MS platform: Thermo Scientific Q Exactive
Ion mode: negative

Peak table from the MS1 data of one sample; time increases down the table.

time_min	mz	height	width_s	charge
17.62	140.009	8.2e4	5	-
17.62	574.910	7.8e4	3	-
17.62	510.943	7.4e4	2	-
17.62	143.999	6.7e4	5	-
17.63	101.981	3.3e5	3	-
17.63	518.930	1.7e5	5	-
17.63	388.922	1.5e5	7	-
17.63	451.975	1.3e5	3	-
17.63	232.965	1.2e5	7	-
17.63	329.173	8.1e4	3	-
17.63	240.992	7.4e4	3	-
17.63	155.947	7.0e4	2	-
17.64	302.948	4.3e5	7	-
17.64	368.919	3.2e5	7	-
17.64	436.927	3.1e5	5	-
17.64	354.925	2.2e5	8	-
17.64	330.964	2.1e5	8	-
17.64	112.052	2.0e5	6	-
17.64	329.980	2.0e5	6	-
17.64	470.925	1.6e5	6	-
17.64	271.946	1.4e5	9	-
17.64	508.938	1.3e5	6	-
17.64	482.871	1.3e5	6	-
17.64	490.914	1.3e5	3	-
17.64	474.884	1.1e5	3	-
17.64	542.892	9.8e4	3	-
17.64	206.975	9.4e4	7	-
17.64	95.010	8.6e4	3	-
17.64	492.907	8.0e4	6	-
17.64	435.944	7.9e4	4	-
17.64	452.984	7.8e4	3	-
17.64	588.835	7.8e4	3	-
17.64	412.883	7.1e4	6	-
17.64	612.796	6.7e4	4	-
17.64	322.950	6.6e4	8	-
17.64	157.053	6.3e4	6	-
17.64	353.941	5.8e4	2	-
17.65	205.974	1.9e5	11	-
17.65	416.899	1.9e5	6	-
17.65	283.961	1.5e5	8	1
17.65	158.939	1.5e5	5	-
17.65	326.909	1.4e5	7	-
17.65	117.929	1.2e5	2	-
17.65	177.983	1.0e5	15	-
17.65	344.932	1.0e5	7	-
17.65	178.980	7.3e4	10	-
17.65	238.958	6.8e4	3	-
17.65	121.031	6.7e4	6	-
17.65	378.886	6.1e4	10	-
17.65	381.009	5.3e4	6	-
17.65	138.970	5.1e4	6	-
17.66	97.000	1.4e5	4	-
17.66	143.071	1.4e5	5	-
17.66	202.953	1.1e5	9	-
17.66	287.969	5.3e4	3	-
17.66	262.877	5.3e4	6	-
17.67	144.975	3.8e5	19	-
17.67	248.960	1.4e5	10	-
17.67	410.904	1.2e5	5	-
17.67	328.901	9.3e4	3	-
17.67	242.965	8.4e4	10	-
17.67	254.961	7.8e4	22	-
17.67	99.926	6.6e4	5	-
17.67	367.882	5.8e4	4	-
17.67	247.976	5.1e4	4	-
17.68	268.924	3.7e5	10	-
17.68	334.896	3.5e5	9	-
17.68	286.916	2.7e5	9	-
17.68	201.020	2.0e5	19	-
17.68	206.950	1.8e5	10	-
17.68	346.911	1.1e5	5	-
17.68	182.988	1.0e5	18	-
17.68	310.878	9.2e4	9	-
17.68	312.914	8.2e4	7	-
17.68	356.904	8.1e4	8	-
17.68	438.907	8.1e4	6	-
17.68	392.881	6.2e4	5	-
17.68	350.870	5.5e4	5	-
17.68	158.970	4.9e4	11	-
17.68	158.995	4.5e4	6	-
17.69	220.944	3.9e5	11	-
17.69	306.919	2.2e5	10	-
17.69	400.868	2.2e5	8	-
17.69	112.052	2.0e5	5	-
17.69	198.965	1.8e5	13	-
17.69	180.932	1.7e5	9	-
17.69	272.922	1.5e5	10	-
17.69	246.858	1.0e5	7	-
17.69	389.291	9.2e4	20	-
17.69	198.936	8.5e4	12	-
17.69	262.929	8.5e4	10	-
17.69	506.832	7.8e4	6	-
17.69	99.046	6.9e4	4	-
17.69	180.952	6.5e4	29	-
17.69	276.950	6.4e4	15	-
17.69	258.047	5.8e4	2	-
17.69	342.895	5.5e4	7	-
17.69	440.860	5.4e4	5	-
17.70	127.996	2.9e5	8	-
17.70	99.038	2.2e5	6	-
17.70	96.960	1.8e5	11	-
17.70	320.914	7.1e4	13	-
17.71	176.044	7.1e4	29	-
17.71	283.028	5.6e4	9	-
17.72	76.970	3.3e5	9	-
17.72	98.975	2.3e5	9	-
17.72	204.877	6.7e4	8	-
17.72	347.886	6.2e4	10	-
17.72	140.994	4.8e4	5	-
17.72	155.065	4.4e4	6	-
17.72	248.973	4.3e4	19	-
17.73	222.912	1.3e5	3	-
17.73	264.908	1.3e5	10	-
17.73	244.906	1.1e5	12	-
17.73	256.996	6.8e4	18	-
17.73	159.009	6.3e4	21	-
17.73	82.003	4.0e4	4	-
17.74	224.916	2.2e5	16	-
17.74	278.932	8.3e4	16	-
17.74	107.036	7.2e4	8	-
17.74	220.918	7.2e4	7	-
17.74	145.971	4.9e4	21	-
17.74	122.968	4.8e4	14	-
17.74	436.844	4.2e4	10	-
17.74	249.956	3.9e4	6	-
17.74	304.901	3.9e4	14	-
17.75	97.000	1.4e5	4	-
17.76	134.973	3.0e5	25	-
17.76	370.873	5.3e4	18	-
17.76	178.897	4.0e4	7	-
17.77	118.951	1.4e5	29	-
17.77	178.963	7.4e4	26	-
17.79	214.939	7.2e4	27	-
17.80	100.010	2.6e5	4	-
17.80	248.987	7.1e4	11	-
17.80	179.049	5.5e4	19	-
17.82	96.939	2.3e5	4	-
17.82	78.937	7.8e4	4	-
17.82	154.941	4.2e4	4	-
17.83	94.951	1.0e5	4	-
17.83	158.944	6.6e4	24	-
17.83	196.929	5.7e4	15	-
17.83	155.065	5.0e4	5	-
17.84	98.975	9.0e4	5	-
17.84	92.025	8.5e4	4	-
17.88	94.951	9.4e4	16	-
17.89	96.939	2.0e5	5	-
17.89	365.051	9.1e4	68	-
17.90	367.047	3.8e4	43	-
17.90	114.936	3.7e4	39	-
17.90	136.962	7.6e4	43	-
17.91	155.065	6.0e4	7	-
17.94	99.038	9.6e4	5	-
17.94	121.031	7.3e4	20	-
17.94	178.896	3.8e4	7	-
18.00	94.951	1.1e5	8	-
18.01	155.065	8.7e4	6	-
18.02	97.000	2.5e5	4	-
18.02	145.154	1.9e5	5	-
18.02	98.974	1.6e5	19	-
18.02	95.010	1.0e5	4	-
18.02	173.178	8.6e4	3	-
18.03	145.042	2.1e5	4	-
18.04	333.066	4.3e4	12	-
18.04	301.051	4.0e4	23	-
18.05	96.939	2.3e5	5	-
18.05	229.080	2.1e5	19	1
18.05	347.060	9.1e4	23	-
18.05	291.055	5.5e4	13	-
18.05	257.087	4.4e4	19	-
18.06	185.091	4.1e5	17	1
18.06	235.079	9.0e4	18	-
18.07	265.057	4.1e5	21	1
18.07	145.154	2.9e5	6	1
18.07	97.000	2.7e5	8	-
18.07	230.076	2.4e5	17	-
18.07	145.042	2.2e5	8	-
18.07	267.094	1.6e5	17	-
18.07	173.177	1.5e5	10	-
18.07	309.105	1.3e5	13	-
18.07	95.010	1.1e5	10	-
18.07	239.040	1.0e5	17	-
18.07	78.981	9.4e4	15	-
18.07	277.089	9.2e4	18	-
18.08	243.075	1.1e5	23	-
18.08	143.083	4.1e4	16	-
18.09	96.960	2.1e5	30	-
18.09	146.095	1.7e5	21	-
18.09	313.186	9.7e4	16	-
18.09	337.111	6.5e4	16	-
18.10	156.078	3.5e5	22	-
18.10	178.060	3.2e5	21	1
18.10	132.086	2.2e5	24	-
18.11	341.192	8.2e4	15	-
18.13	98.974	1.7e5	14	-
18.13	228.105	1.6e5	17	-
18.13	241.086	1.0e5	34	-
18.13	287.039	4.3e4	24	-
18.13	196.090	3.7e4	16	-
18.14	271.081	2.5e5	26	1
18.15	293.063	2.3e5	27	-
18.15	174.101	1.8e5	25	1
18.15	93.046	7.8e4	25	-
18.15	114.056	3.7e4	26	-
18.16	145.042	3.0e5	14	-
18.17	173.031	1.5e5	8	-
18.17	147.102	1.1e5	18	-
18.17	78.936	8.6e4	7	-
18.18	140.964	4.1e5	11	-
18.19	175.108	5.6e4	19	-
18.19	375.066	5.1e4	21	-
18.22	141.070	4.0e5	16	-
18.22	98.974	1.6e5	13	-
18.23	141.070	2.3e5	2	-
18.23	155.065	9.8e4	5	-
18.23	91.030	8.3e4	7	-
18.23	217.058	5.8e4	30	-
18.23	369.042	3.7e4	19	-
18.24	131.035	7.0e4	11	-
18.25	173.178	1.5e5	11	-
18.25	173.032	1.4e5	11	-
18.25	78.981	9.2e4	8	-
18.25	131.131	4.6e4	8	-
18.27	147.105	4.2e4	18	-
18.28	96.939	2.9e5	18	-
18.28	94.951	1.2e5	16	-
18.28	78.936	9.3e4	19	-
18.29	145.153	1.4e5	7	-
18.29	173.176	8.2e4	7	-
18.33	186.125	3.8e5	19	1
18.33	96.939	2.0e5	6	-
18.33	94.951	8.3e4	5	-
18.33	173.032	7.6e4	5	-
18.33	78.937	6.7e4	5	-
18.33	107.025	6.3e4	11	-
18.33	385.016	5.1e4	32	-
18.36	155.065	7.3e4	6	-
18.37	98.974	1.6e5	15	-
18.37	96.985	8.1e4	46	-
18.38	97.000	2.8e5	8	-
18.38	95.010	1.2e5	8	-
18.41	96.961	1.6e5	4	-
18.43	145.155	9.6e4	8	-
18.44	140.964	2.5e5	4	-
18.46	96.960	1.8e5	5	-
18.47	155.065	6.3e4	4	-
18.49	173.032	5.3e4	5	-
18.49	173.178	4.7e4	20	-
18.50	145.042	9.2e4	9	-
18.52	96.939	2.8e5	5	-
18.52	141.071	1.8e5	5	-
18.52	91.030	9.1e4	15	-
18.53	97.000	2.9e5	9	-
18.53	278.000	1.2e5	46	-
18.53	96.985	6.7e4	7	-
18.54	247.990	5.9e4	25	-
18.55	77.015	9.5e4	76	-
18.56	140.963	2.3e5	8	-
18.56	155.065	6.2e4	7	-
18.57	96.939	2.4e5	2	-
18.57	121.031	7.1e4	5	-
18.59	97.000	2.7e5	4	-
18.61	141.071	2.0e5	8	-
18.62	96.985	6.6e4	5	-
18.64	97.000	2.7e5	3	-
18.64	95.010	1.2e5	5	-
18.64	78.981	9.0e4	5	-
18.64	154.941	4.0e4	3	-
18.67	145.042	5.8e4	10	-
18.68	96.939	2.8e5	5	-
18.69	140.964	1.8e5	10	-
18.69	91.030	1.2e5	15	-
18.69	96.985	6.8e4	10	-
18.70	96.960	1.9e5	17	-
18.70	155.065	5.1e4	8	-
18.71	98.974	1.6e5	12	-
18.77	97.000	2.6e5	7	-
18.77	78.981	8.6e4	4	-
18.80	98.974	1.3e5	3	-
18.81	96.939	2.6e5	13	-
18.81	145.042	4.0e4	12	-
18.83	97.000	2.5e5	13	-
18.84	96.960	1.9e5	4	-
18.84	96.985	6.7e4	8	-
18.85	112.052	1.7e5	15	-
18.91	98.974	1.3e5	4	-
18.97	96.939	2.4e5	7	-
